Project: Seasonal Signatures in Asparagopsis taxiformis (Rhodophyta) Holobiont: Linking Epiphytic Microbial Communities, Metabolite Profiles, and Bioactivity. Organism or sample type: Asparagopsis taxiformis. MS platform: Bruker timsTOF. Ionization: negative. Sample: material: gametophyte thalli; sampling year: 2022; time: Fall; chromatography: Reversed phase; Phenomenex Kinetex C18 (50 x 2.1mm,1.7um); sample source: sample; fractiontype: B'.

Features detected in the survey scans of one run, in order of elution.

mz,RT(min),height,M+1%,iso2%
640.3032,9.26,2.9e3,-,-
569.2254,9.26,2.9e3,-,-
793.9557,9.26,2.7e3,-,-
410.2670,9.26,2.7e3,-,-
469.2876,9.29,2.9e3,-,-
892.8157,9.29,2.8e3,-,-
666.3032,9.29,2.8e3,44,-
854.5377,9.29,2.4e3,-,-
936.8231,9.29,2.4e3,-,-
778.9380,9.29,2.0e3,-,-
1018.7292,9.29,1.5e3,-,-
782.8876,9.32,2.9e3,-,-
818.8647,9.32,2.2e3,-,-
820.8615,9.32,2.0e3,-,-
784.8860,9.32,1.7e3,-,-
668.3191,9.32,1.5e3,-,-
678.2785,9.32,1.4e3,-,-
556.3030,9.32,1.4e3,-,-
447.2386,9.37,1.8e3,-,-
766.9719,9.42,1.4e3,-,-
337.2378,9.47,3.1e3,-,-
583.2413,9.47,2.4e3,-,-
890.5153,9.47,1.5e3,-,-
855.5403,9.47,1.2e3,-,-
307.2647,9.49,2.7e3,-,-
878.8536,9.49,2.7e3,-,-
421.2813,9.49,1.6e3,-,-
842.8781,9.52,3.0e3,-,-
477.3592,9.52,2.4e3,-,-
888.8831,9.52,1.4e3,-,-
242.8306,9.52,1.4e3,-,-
411.2577,9.52,1.3e3,-,-
607.4591,9.55,1.5e3,-,-
174.8413,9.55,1.1e3,-,-
638.2724,9.58,2.5e3,-,-
488.2576,9.58,2.4e3,-,-
652.2872,9.61,3.2e3,-,-
772.9217,9.61,3.0e3,-,-
648.2494,9.61,2.3e3,-,-
612.2735,9.61,2.2e3,-,-
780.9520,9.61,2.1e3,-,-
297.2802,9.61,2.0e3,-,-
862.8594,9.61,1.8e3,-,-
621.4762,9.61,1.3e3,-,-
581.4346,9.64,1.6e3,-,-
411.2909,9.67,3.4e3,-,-
734.3099,9.67,1.9e3,-,-
563.2489,9.72,1.4e3,-,-
732.9316,9.72,1.3e3,-,-
625.5599,9.74,3.1e3,-,-
130.9444,9.77,3.0e3,-,-
784.8859,9.77,2.9e3,-,-
874.8236,9.77,2.5e3,-,-
746.9131,9.77,2.0e3,-,-
580.4042,9.77,1.2e3,-,-
669.3377,9.77,1.1e3,-,-
435.2974,9.82,1.8e3,-,-
505.3330,9.82,1.5e3,-,-
343.2681,9.84,1.2e3,-,-
511.2607,9.84,1.2e3,-,-
858.8288,9.87,3.6e3,-,-
473.2824,9.87,3.5e3,-,-
904.8335,9.87,1.8e3,-,-
236.1059,9.87,1.3e3,-,-
468.2514,9.90,2.8e3,-,-
894.8055,9.90,2.3e3,-,-
896.8055,9.90,1.7e3,-,-
448.2452,9.93,2.8e3,-,-
648.2497,9.93,2.8e3,-,-
305.0041,9.93,2.4e3,-,-
345.0162,9.93,2.4e3,-,-
536.2959,9.93,2.2e3,-,-
666.3037,9.96,3.5e3,43,-
481.3033,9.99,2.1e3,-,-
114.9344,9.99,1.4e3,-,-
786.8742,10.01,3.1e3,-,-
752.8964,10.01,2.8e3,-,-
788.8717,10.01,2.4e3,-,-
796.9032,10.01,1.2e3,-,-
624.3556,10.04,1.4e3,-,-
285.1267,10.06,1.9e3,-,-
720.3212,10.06,1.7e3,-,-
353.2154,10.06,1.6e3,-,-
734.9480,10.06,1.5e3,-,-
701.5431,10.06,1.3e3,-,-
332.7286,10.13,3.5e3,-,-
334.7265,10.13,2.9e3,-,-
935.5955,10.16,2.2e3,-,-
949.6109,10.16,2.2e3,-,-
925.5670,10.18,1.3e3,-,-
582.5471,10.18,1.2e3,-,-
647.1789,10.21,3.7e3,-,-
645.1793,10.21,2.3e3,-,-
649.1770,10.21,2.1e3,-,-
556.2697,10.21,1.2e3,-,-
626.2727,10.24,2.3e3,-,-
406.2890,10.24,1.9e3,-,-
523.3426,10.27,3.6e3,-,-
734.3105,10.27,3.2e3,-,-
465.3082,10.27,2.5e3,-,-
585.2233,10.27,1.9e3,-,-
583.3637,10.27,1.8e3,-,-
442.2658,10.27,1.7e3,-,-
378.2965,10.27,1.3e3,-,-
683.3370,10.36,1.5e3,-,-
136.8920,10.42,2.7e3,-,-
788.8892,10.42,2.3e3,-,-
365.3424,10.42,2.2e3,-,-
367.3582,10.42,2.1e3,-,-
754.9107,10.42,2.1e3,-,-
367.2623,10.42,1.6e3,-,-
469.2857,10.42,1.2e3,-,-
790.8863,10.46,2.3e3,-,-
678.2784,10.49,2.8e3,-,-
476.2763,10.49,2.1e3,-,-
517.2871,10.49,2.0e3,-,-
496.2824,10.49,2.0e3,-,-
405.0371,10.49,1.7e3,-,-
626.5010,10.49,1.7e3,-,-
631.2892,10.52,1.3e3,-,-
556.3051,10.52,1.3e3,-,-
662.3278,10.61,2.9e3,-,-
735.4836,10.61,2.5e3,-,-
833.3276,10.61,2.0e3,-,-
794.4907,10.64,2.0e3,-,-
411.1700,10.64,1.9e3,-,-
975.6268,10.64,1.8e3,-,-
802.5216,10.64,1.5e3,-,-
555.2677,10.67,2.8e3,-,-
437.4365,10.67,1.2e3,-,-
726.2603,10.71,3.3e3,-,-
523.3930,10.71,2.0e3,-,-
141.0172,10.74,3.4e3,-,-
732.2955,10.74,2.7e3,-,-
198.8401,10.74,2.4e3,-,-
475.3435,10.74,2.3e3,-,-
765.5312,10.74,2.2e3,-,-
691.2878,10.74,2.1e3,-,-
691.5174,10.74,1.8e3,-,-
792.4917,10.74,1.5e3,-,-
750.3043,10.74,1.4e3,-,-
851.5085,10.77,1.7e3,-,-
477.3881,10.77,1.5e3,-,-
294.1799,10.77,1.4e3,-,-
629.1673,10.80,2.9e3,-,-
534.3035,10.80,2.9e3,-,-
260.8420,10.80,2.5e3,-,-
627.1688,10.80,2.1e3,-,-
627.4407,10.80,2.1e3,-,-
633.2876,10.80,1.7e3,-,-
758.5185,10.80,1.6e3,-,-
761.4979,10.83,3.4e3,-,-
443.1419,10.83,2.8e3,-,-
118.9270,10.83,1.5e3,-,-
527.4475,10.86,3.7e3,-,-
484.2086,10.86,2.8e3,-,-
543.4424,10.86,2.1e3,-,-
480.3075,10.86,1.3e3,-,-
292.8923,10.89,3.3e3,-,-
299.0450,10.89,3.2e3,-,-
501.4166,10.89,2.8e3,-,-
724.4567,10.89,2.8e3,-,-
669.3371,10.89,2.6e3,-,-
416.1457,10.89,2.3e3,-,-
671.2962,10.89,2.1e3,-,-
171.1393,10.89,1.6e3,-,-
779.5169,10.89,1.5e3,-,-
545.2090,10.89,1.4e3,-,-
629.4912,10.89,1.3e3,-,-
759.6179,10.93,3.6e3,64,-
664.4905,10.93,3.5e3,-,-
639.5215,10.93,3.0e3,58,-
840.4778,10.93,2.7e3,59,58
199.1707,10.93,2.2e3,-,-
531.3732,10.93,1.5e3,-,-
325.1844,10.93,1.5e3,-,-
433.2627,10.93,1.4e3,-,-
749.5437,10.93,1.3e3,-,-
825.6447,10.93,1.3e3,-,-
403.3252,10.96,3.7e3,-,-
719.5514,10.96,3.5e3,57,-
850.5061,10.96,3.4e3,-,-
647.3063,10.96,3.0e3,-,-
521.1274,10.96,2.7e3,-,-
657.3351,10.96,2.6e3,54,-
525.1242,10.96,2.5e3,-,-
845.6364,10.96,2.4e3,69,-
561.4381,10.96,2.4e3,-,-
669.6045,10.96,2.1e3,-,-
187.8772,10.96,2.0e3,-,-
725.5016,10.96,1.9e3,-,-
523.2755,10.96,1.8e3,-,-
719.6411,10.96,1.8e3,-,-
722.3017,10.96,1.7e3,-,-
645.5138,10.96,1.6e3,-,-
511.2607,10.96,1.5e3,-,-
680.6196,10.96,1.5e3,-,-
671.3487,10.96,1.4e3,-,-
721.4990,10.99,3.5e3,56,91
479.3057,10.99,3.4e3,-,-
979.4641,10.99,3.2e3,43,-
539.3268,10.99,2.9e3,47,-
121.0296,10.99,2.9e3,-,-
718.6087,10.99,2.6e3,-,-
765.5558,10.99,2.6e3,-,-
804.5044,10.99,2.5e3,56,-
174.8412,10.99,2.5e3,-,-
284.2629,10.99,2.5e3,-,-
864.5221,10.99,2.5e3,46,-
174.0774,10.99,2.4e3,-,-
719.6120,10.99,2.4e3,-,-
797.5562,10.99,2.1e3,-,-
591.4302,10.99,2.0e3,-,-
705.5000,10.99,2.0e3,-,-
740.2179,10.99,1.9e3,-,-
719.1983,10.99,1.9e3,-,-
487.2693,10.99,1.8e3,-,-
725.4556,10.99,1.7e3,-,-
738.2196,10.99,1.7e3,-,-
713.4257,10.99,1.6e3,-,-
601.3543,10.99,1.6e3,-,-
718.8940,10.99,1.6e3,-,-
733.4354,10.99,1.6e3,-,-
237.0988,10.99,1.6e3,-,-
705.1032,10.99,1.5e3,-,-
705.0808,10.99,1.5e3,-,-
253.0939,10.99,1.4e3,-,-
680.4775,10.99,1.4e3,-,-
569.2828,10.99,1.4e3,-,-
469.2874,10.99,1.4e3,-,-
755.4263,10.99,1.4e3,-,-
799.5550,10.99,1.3e3,-,-
734.3101,11.02,3.4e3,-,-
737.4710,11.02,3.1e3,69,-
230.8312,11.02,2.8e3,-,-
746.3459,11.02,2.8e3,-,-
735.5272,11.02,2.7e3,62,-
226.8352,11.02,2.6e3,-,-
611.3841,11.02,2.5e3,52,-
705.4751,11.02,2.3e3,-,-
718.5735,11.02,2.3e3,-,-
311.1178,11.02,2.1e3,-,-
129.0559,11.02,2.0e3,-,-
103.0039,11.02,1.9e3,-,-
717.5729,11.02,1.9e3,-,-
773.6334,11.02,1.8e3,-,-
705.6435,11.02,1.7e3,-,-
917.4433,11.02,1.7e3,-,-
747.5448,11.02,1.6e3,-,-
171.1030,11.02,1.6e3,-,-
705.8119,11.02,1.4e3,-,-
779.5738,11.02,1.3e3,-,-
502.4191,11.02,1.2e3,-,-
311.1694,11.02,1.2e3,-,-
732.3307,11.05,2.9e3,-,-
383.1751,11.05,2.7e3,-,-
555.3100,11.05,2.6e3,50,-
553.3122,11.05,2.6e3,-,-
114.9344,11.05,2.5e3,-,-
497.1107,11.05,2.4e3,-,-
855.4624,11.05,1.9e3,-,-
343.2679,11.05,1.6e3,-,-
718.9675,11.05,1.5e3,-,-
834.6780,11.05,1.2e3,-,-
614.3587,11.08,2.9e3,57,-
580.3051,11.08,2.7e3,-,-
763.5795,11.08,2.5e3,-,-
196.8430,11.08,2.4e3,-,-
367.1626,11.08,2.3e3,-,-
517.2819,11.08,2.2e3,-,-
571.4978,11.08,1.9e3,-,-
365.2666,11.08,1.7e3,-,-
425.1858,11.08,1.6e3,-,-
236.1054,11.08,1.6e3,-,-
297.2442,11.08,1.5e3,-,-
485.2716,11.11,3.5e3,-,-
731.4371,11.11,2.9e3,47,-
953.4168,11.11,2.6e3,53,78
170.8452,11.11,2.4e3,-,-
144.9650,11.11,2.3e3,-,-
451.4527,11.11,2.0e3,-,-
421.1491,11.11,2.0e3,-,-
595.5426,11.11,2.0e3,-,-
977.7659,11.11,1.9e3,-,-
351.2034,11.13,3.4e3,-,-
833.6775,11.13,3.1e3,-,-
997.4308,11.13,2.6e3,-,-
585.3609,11.13,2.4e3,51,-
973.3866,11.13,2.3e3,59,72
463.3439,11.13,2.0e3,-,-
525.2357,11.15,2.8e3,-,-
367.3002,11.15,1.7e3,-,-
535.2386,11.17,3.5e3,-,-
363.1853,11.17,1.9e3,-,-
582.5305,11.17,1.7e3,-,-
655.3049,11.17,1.3e3,-,-
872.5448,11.17,1.3e3,-,-
755.5669,11.20,3.5e3,46,-
343.0206,11.20,2.7e3,-,-
533.2402,11.20,2.4e3,-,-
420.1527,11.20,1.4e3,-,-
585.2213,11.22,1.6e3,-,-
130.9442,11.25,2.4e3,-,-
244.8284,11.25,1.6e3,-,-
485.3068,11.27,1.6e3,-,-
384.1736,11.29,3.7e3,-,-
629.1679,11.29,3.0e3,-,-
102.9569,11.29,1.8e3,-,-
236.1059,11.29,1.6e3,-,-
589.4485,11.32,2.7e3,-,-
631.1669,11.32,1.4e3,-,-
326.2708,11.37,3.7e3,-,-
353.3429,11.37,2.8e3,-,-
666.3046,11.37,1.7e3,-,-
391.0213,11.39,2.9e3,-,-
556.3020,11.39,2.5e3,-,-
680.3180,11.39,2.2e3,-,-
405.0369,11.39,2.1e3,-,-
703.2988,11.41,2.0e3,-,-
305.0038,11.41,1.4e3,-,-
479.3157,11.46,2.6e3,-,-
497.3402,11.51,1.8e3,-,-
720.2972,11.53,1.6e3,-,-
234.9213,11.55,2.0e3,-,-
174.9538,11.57,2.4e3,-,-
116.8935,11.57,2.4e3,-,-
184.8640,11.59,1.6e3,-,-
314.8940,11.60,1.9e3,-,-
290.9040,11.60,1.7e3,-,-
316.8902,11.62,1.9e3,-,-
374.8610,11.64,1.8e3,-,-
256.9231,11.66,1.3e3,-,-
378.8525,11.68,3.5e3,-,-
200.8928,11.68,2.0e3,-,-
382.8407,11.68,1.6e3,-,-
239.9122,11.70,2.8e3,-,-
100.9681,11.70,2.7e3,-,-
298.8793,11.70,2.4e3,-,-
300.8752,11.70,1.9e3,-,-
380.8485,11.70,1.6e3,-,-
384.8359,11.70,1.5e3,-,-
156.9552,11.70,1.4e3,-,-
158.9388,11.71,2.1e3,-,-
156.9437,11.71,1.8e3,-,-
525.2119,11.75,1.6e3,-,-
196.9033,11.77,2.0e3,-,-
248.8954,11.78,1.7e3,-,-
198.8963,11.80,2.1e3,-,-
134.9732,11.80,2.1e3,-,-
304.8587,11.80,1.6e3,-,-
138.8754,11.80,1.5e3,-,-
274.8802,11.80,1.4e3,-,-
119.9470,11.82,2.7e3,-,-
180.9267,11.82,2.6e3,-,-
136.8778,11.82,1.2e3,-,-
410.8235,11.85,1.7e3,-,-
368.8371,11.85,1.5e3,-,-
116.9726,11.87,2.7e3,-,-
288.8886,11.87,1.8e3,-,-
302.8648,11.87,1.2e3,-,-
354.8597,11.91,2.2e3,-,-
120.9489,11.94,2.4e3,-,-
498.8207,11.97,1.6e3,-,-
458.8284,12.01,2.6e3,-,-
394.8534,12.01,1.8e3,-,-
188.9056,12.01,1.6e3,-,-
368.8851,12.03,2.2e3,-,-
580.8137,12.03,2.2e3,-,-
145.9710,12.03,1.8e3,-,-
556.7991,12.05,1.8e3,-,-
162.8936,12.05,1.5e3,-,-
284.8681,12.05,1.3e3,-,-
195.9062,12.07,3.2e3,-,-
240.8712,12.07,1.6e3,-,-
159.8940,12.07,1.1e3,-,-
628.7716,12.09,2.7e3,-,-
562.8007,12.09,2.6e3,-,-
118.9270,12.09,2.2e3,-,-
734.7366,12.09,1.8e3,-,-
474.8489,12.09,1.8e3,-,-
840.6997,12.11,2.3e3,-,-
646.7875,12.11,2.2e3,-,-
428.8566,12.11,2.1e3,-,-
732.7541,12.11,1.7e3,-,-
425.8496,12.11,1.7e3,-,-
216.9346,12.11,1.2e3,-,-
685.7771,12.13,3.4e3,-,-
587.8001,12.13,3.0e3,-,-
771.7446,12.13,2.7e3,-,-
738.7596,12.13,2.3e3,-,-
567.8028,12.13,1.9e3,-,-
351.8912,12.13,1.9e3,-,-
668.7681,12.13,1.6e3,-,-
694.7612,12.13,1.5e3,-,-
852.7174,12.13,1.4e3,-,-
608.7928,12.13,1.3e3,-,-
785.7370,12.13,1.1e3,-,-
373.8860,12.15,2.3e3,-,-
381.8755,12.15,1.9e3,-,-
526.8304,12.15,1.5e3,-,-
